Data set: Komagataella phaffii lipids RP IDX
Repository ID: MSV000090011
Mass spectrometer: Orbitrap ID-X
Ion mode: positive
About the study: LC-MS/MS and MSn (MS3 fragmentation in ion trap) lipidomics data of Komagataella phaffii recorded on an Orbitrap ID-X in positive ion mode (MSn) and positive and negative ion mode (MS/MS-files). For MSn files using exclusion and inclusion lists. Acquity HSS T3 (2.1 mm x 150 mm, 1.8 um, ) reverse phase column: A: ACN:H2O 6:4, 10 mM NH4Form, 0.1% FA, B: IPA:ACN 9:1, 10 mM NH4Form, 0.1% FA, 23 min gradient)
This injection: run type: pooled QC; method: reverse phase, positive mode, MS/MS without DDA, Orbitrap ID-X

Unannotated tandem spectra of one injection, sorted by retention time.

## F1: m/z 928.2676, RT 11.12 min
147.093 (73)
147.105 (89)
202.078 (21)
287.265 (71)
561.004 (63)
605.512 (75)
780.551 (100)

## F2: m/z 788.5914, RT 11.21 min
147.108 (3)
170.058 (22)
184.073 (14)
185.077 (5)
186.078 (6)
239.238 (3)
263.237 (3)
543.253 (3)
575.505 (100)
603.535 (11)

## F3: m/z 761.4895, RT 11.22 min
184.073 (100)
185.077 (28)
186.078 (18)
285.010 (14)
299.062 (12)
355.071 (21)
356.072 (23)
575.506 (12)
576.510 (43)
761.495 (43)

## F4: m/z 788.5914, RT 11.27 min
93.934 (2)
109.099 (3)
147.110 (7)
170.055 (17)
184.071 (27)
185.074 (12)
186.075 (14)
263.234 (4)
575.496 (100)
603.526 (27)

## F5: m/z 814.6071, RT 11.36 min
93.974 (3)
125.989 (4)
126.158 (4)
147.102 (7)
147.114 (6)
170.058 (16)
184.205 (5)
195.179 (5)
501.988 (6)
601.520 (100)

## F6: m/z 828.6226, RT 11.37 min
116.064 (4)
127.839 (4)
133.959 (4)
147.100 (9)
184.073 (100)
235.862 (7)
563.014 (8)
741.445 (14)

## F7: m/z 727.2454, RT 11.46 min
91.874 (60)
132.043 (63)
147.104 (100)
195.206 (62)
202.078 (21)
616.617 (66)

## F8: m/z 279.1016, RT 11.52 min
78.963 (17)
80.948 (61)
82.944 (20)
149.023 (23)
167.086 (87)
195.080 (100)
202.078 (5)
223.076 (87)
266.761 (19)

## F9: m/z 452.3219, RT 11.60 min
145.120 (50)
147.104 (20)
163.130 (16)
217.104 (21)
239.146 (41)
255.157 (18)
273.166 (29)
317.192 (100)
435.289 (62)
452.317 (29)

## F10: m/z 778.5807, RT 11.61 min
85.032 (4)
103.970 (5)
146.982 (25)
147.093 (10)
147.106 (11)
184.073 (100)
309.919 (9)
575.507 (16)
597.487 (42)
721.474 (12)

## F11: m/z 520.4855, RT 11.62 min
74.096 (100)
147.105 (12)
383.442 (7)

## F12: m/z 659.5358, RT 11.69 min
145.742 (13)
147.104 (23)
147.116 (18)
173.439 (100)
202.078 (4)
225.620 (14)

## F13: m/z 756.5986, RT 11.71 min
147.096 (3)
147.108 (3)
184.073 (100)
185.077 (14)
315.986 (2)
414.091 (2)
575.509 (3)

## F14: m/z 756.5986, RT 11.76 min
147.095 (11)
151.002 (10)
184.073 (100)
193.803 (10)
202.078 (4)
226.016 (12)
276.269 (46)
277.272 (40)
417.014 (12)

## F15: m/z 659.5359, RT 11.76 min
147.098 (84)
147.111 (100)
202.078 (20)
220.202 (63)
466.011 (62)

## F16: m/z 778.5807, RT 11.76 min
147.109 (48)
184.074 (100)
202.078 (15)
209.902 (57)
425.329 (53)
521.080 (55)
778.585 (90)

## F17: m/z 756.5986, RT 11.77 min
147.098 (4)
147.111 (3)
184.073 (100)
185.076 (12)
460.760 (3)
500.690 (2)
575.507 (5)

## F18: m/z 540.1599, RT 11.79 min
167.055 (31)
169.053 (22)
299.062 (29)
300.063 (32)
301.060 (100)
302.060 (41)
303.058 (43)
346.975 (15)
418.035 (15)
419.033 (34)

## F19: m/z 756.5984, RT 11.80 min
163.129 (8)
184.073 (100)
202.078 (3)
276.269 (42)
530.960 (9)

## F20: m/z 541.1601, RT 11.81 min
167.055 (23)
168.056 (22)
169.053 (30)
300.063 (44)
301.060 (100)
302.061 (95)
303.058 (55)
304.059 (32)
419.035 (25)
420.035 (36)

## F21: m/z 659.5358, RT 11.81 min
86.875 (42)
147.095 (100)
147.108 (79)
202.078 (17)
430.470 (61)

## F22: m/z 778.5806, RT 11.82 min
89.041 (11)
147.096 (32)
147.109 (39)
182.839 (21)
184.073 (60)
202.078 (6)
517.006 (25)
763.818 (22)
778.582 (100)

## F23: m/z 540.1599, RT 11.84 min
167.055 (26)
169.052 (19)
299.062 (27)
300.063 (31)
301.060 (100)
302.060 (40)
303.058 (42)
348.972 (14)
418.037 (14)
419.034 (34)

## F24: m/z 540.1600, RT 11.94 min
147.100 (13)
147.112 (14)
299.063 (10)
300.062 (11)
301.059 (40)
303.056 (14)
327.203 (17)
507.105 (65)
523.138 (65)
540.164 (100)

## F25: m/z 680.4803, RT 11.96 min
147.097 (100)
147.110 (92)
202.078 (27)
207.142 (60)
258.210 (73)
551.325 (95)

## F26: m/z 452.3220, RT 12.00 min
145.122 (48)
147.107 (18)
163.134 (18)
217.107 (15)
239.150 (44)
255.158 (17)
273.171 (44)
317.197 (100)
435.297 (73)
452.323 (41)

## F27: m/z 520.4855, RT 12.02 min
74.096 (100)
119.132 (6)
147.098 (7)
202.078 (2)
503.471 (12)

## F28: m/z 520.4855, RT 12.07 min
74.096 (100)
147.101 (12)
147.113 (7)
202.078 (2)
222.082 (6)
503.465 (10)

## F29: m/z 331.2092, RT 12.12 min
74.096 (9)
80.948 (21)
91.078 (10)
147.093 (10)
147.106 (15)
202.078 (3)
204.939 (8)
209.076 (8)
311.852 (10)
331.210 (100)

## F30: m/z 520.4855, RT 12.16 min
74.096 (100)
147.102 (13)
202.078 (2)
338.403 (8)
349.234 (8)
503.469 (9)

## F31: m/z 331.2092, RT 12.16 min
74.030 (7)
80.947 (25)
99.961 (7)
202.078 (2)
283.111 (8)
331.210 (100)

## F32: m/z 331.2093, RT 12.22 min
80.947 (36)
147.103 (24)
147.115 (17)
196.110 (12)
202.078 (4)
331.210 (100)

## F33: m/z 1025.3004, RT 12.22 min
109.901 (9)
125.128 (9)
189.065 (12)
202.078 (4)
304.759 (13)
347.011 (12)
482.392 (12)
1025.298 (100)

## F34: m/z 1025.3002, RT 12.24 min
114.973 (11)
147.093 (18)
147.106 (31)
147.117 (15)
202.078 (5)
230.162 (17)
372.966 (18)
588.842 (20)
1025.304 (100)

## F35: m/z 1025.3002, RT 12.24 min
118.137 (36)
134.876 (44)
147.092 (49)
147.105 (100)
147.118 (44)
264.937 (44)
394.951 (51)
402.464 (52)
466.235 (48)
866.493 (52)

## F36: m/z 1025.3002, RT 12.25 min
102.137 (45)
104.073 (38)
147.105 (100)
149.871 (59)
202.078 (18)
213.041 (68)
482.791 (82)
542.403 (76)
697.094 (78)

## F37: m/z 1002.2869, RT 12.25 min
355.070 (31)
357.069 (35)
371.102 (72)
372.103 (66)
373.100 (100)
374.101 (34)
430.090 (31)
431.088 (44)
445.123 (33)
447.119 (47)

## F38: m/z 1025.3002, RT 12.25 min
147.096 (72)
147.108 (100)
202.078 (26)
246.299 (83)
287.909 (89)
510.302 (83)
562.588 (86)
818.814 (94)

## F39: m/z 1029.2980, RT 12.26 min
131.009 (32)
139.975 (37)
147.100 (66)
147.113 (47)
185.944 (37)
202.078 (13)
222.070 (38)
484.707 (41)
538.950 (45)
1029.309 (100)

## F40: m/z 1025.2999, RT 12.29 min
108.947 (21)
147.100 (68)
147.113 (49)
202.078 (10)
258.268 (29)
438.801 (38)
1004.472 (41)
1025.307 (100)

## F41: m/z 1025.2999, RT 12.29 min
123.090 (37)
130.150 (35)
133.848 (40)
147.096 (59)
147.109 (100)
202.078 (14)
215.024 (40)
380.937 (60)
560.630 (60)
640.321 (50)

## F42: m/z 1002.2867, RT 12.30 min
147.097 (29)
355.072 (42)
371.102 (75)
372.103 (69)
373.101 (100)
374.099 (42)
431.089 (38)
445.120 (33)
446.124 (38)
447.121 (70)

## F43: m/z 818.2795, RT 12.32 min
147.104 (19)
147.115 (17)
206.807 (15)
299.062 (46)
355.071 (41)
368.698 (16)
371.102 (89)
429.092 (52)
445.121 (60)
503.110 (100)

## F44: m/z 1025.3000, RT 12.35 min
131.899 (36)
147.092 (39)
147.104 (100)
147.116 (58)
202.078 (12)
375.993 (45)
419.890 (43)

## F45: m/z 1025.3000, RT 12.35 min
111.888 (44)
115.072 (43)
120.087 (50)
147.101 (100)
147.114 (61)
202.078 (18)
252.913 (65)
262.755 (64)
641.646 (76)
738.864 (81)

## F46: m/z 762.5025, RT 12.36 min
167.980 (7)
184.073 (17)
185.078 (4)
185.990 (5)
441.238 (7)
480.248 (5)
506.263 (9)
577.520 (46)
719.458 (4)
762.504 (100)

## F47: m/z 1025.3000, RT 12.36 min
102.107 (31)
147.103 (100)
147.116 (64)
202.078 (17)
203.883 (48)
280.832 (49)
331.887 (52)
347.227 (51)

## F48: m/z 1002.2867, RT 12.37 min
147.072 (50)
147.091 (40)
147.104 (100)
147.115 (45)
202.078 (18)
393.927 (52)
460.006 (55)

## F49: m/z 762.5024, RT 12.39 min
147.105 (6)
167.980 (9)
184.074 (53)
185.077 (12)
239.236 (8)
441.240 (6)
506.264 (7)
577.520 (87)
719.466 (5)
762.504 (100)

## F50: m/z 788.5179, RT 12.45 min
167.980 (6)
184.073 (21)
185.076 (4)
185.990 (4)
327.228 (6)
441.238 (9)
506.264 (15)
603.536 (15)
745.480 (5)
788.520 (100)

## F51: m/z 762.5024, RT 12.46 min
109.101 (5)
147.107 (7)
147.120 (5)
184.073 (100)
185.077 (25)
239.237 (7)
319.795 (5)
339.291 (7)
577.519 (97)
762.501 (30)

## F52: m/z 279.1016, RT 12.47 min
61.998 (9)
80.947 (31)
147.100 (18)
147.113 (10)
149.024 (14)
202.078 (3)
223.075 (31)
251.070 (100)

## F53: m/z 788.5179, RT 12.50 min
167.980 (7)
184.073 (64)
185.077 (12)
185.990 (4)
327.227 (5)
441.237 (13)
506.263 (13)
603.535 (28)
745.472 (5)
788.517 (100)

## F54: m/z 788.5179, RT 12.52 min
147.110 (20)
173.882 (13)
184.074 (100)
185.077 (37)
252.842 (17)
506.262 (20)
545.577 (15)
602.398 (17)
604.541 (65)
732.612 (18)

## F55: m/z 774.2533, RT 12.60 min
355.071 (26)
371.102 (100)
429.089 (16)
445.121 (54)
503.105 (7)
519.137 (8)
535.170 (7)
593.156 (8)
604.539 (28)
605.551 (11)

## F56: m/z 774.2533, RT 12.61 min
147.104 (14)
355.072 (18)
356.070 (17)
371.102 (100)
372.103 (82)
430.090 (21)
445.121 (37)
446.122 (40)
578.129 (14)
605.538 (17)

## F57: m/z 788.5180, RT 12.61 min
147.096 (4)
147.109 (3)
167.980 (4)
184.073 (100)
185.076 (21)
186.077 (4)
504.253 (7)
603.537 (28)
745.472 (3)
788.522 (51)

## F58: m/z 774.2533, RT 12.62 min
223.063 (16)
355.069 (18)
371.102 (100)
372.103 (58)
373.101 (80)
445.122 (33)
446.121 (29)
447.119 (58)
521.137 (19)
669.178 (21)

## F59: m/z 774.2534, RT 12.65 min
297.083 (13)
355.071 (21)
371.102 (100)
429.090 (18)
445.122 (51)
503.109 (9)
519.141 (9)
577.128 (10)
593.161 (8)
667.180 (9)

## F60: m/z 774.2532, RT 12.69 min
297.083 (11)
299.062 (8)
355.071 (22)
371.102 (100)
429.091 (17)
445.122 (50)
503.109 (9)
519.141 (8)
577.128 (8)
593.161 (7)
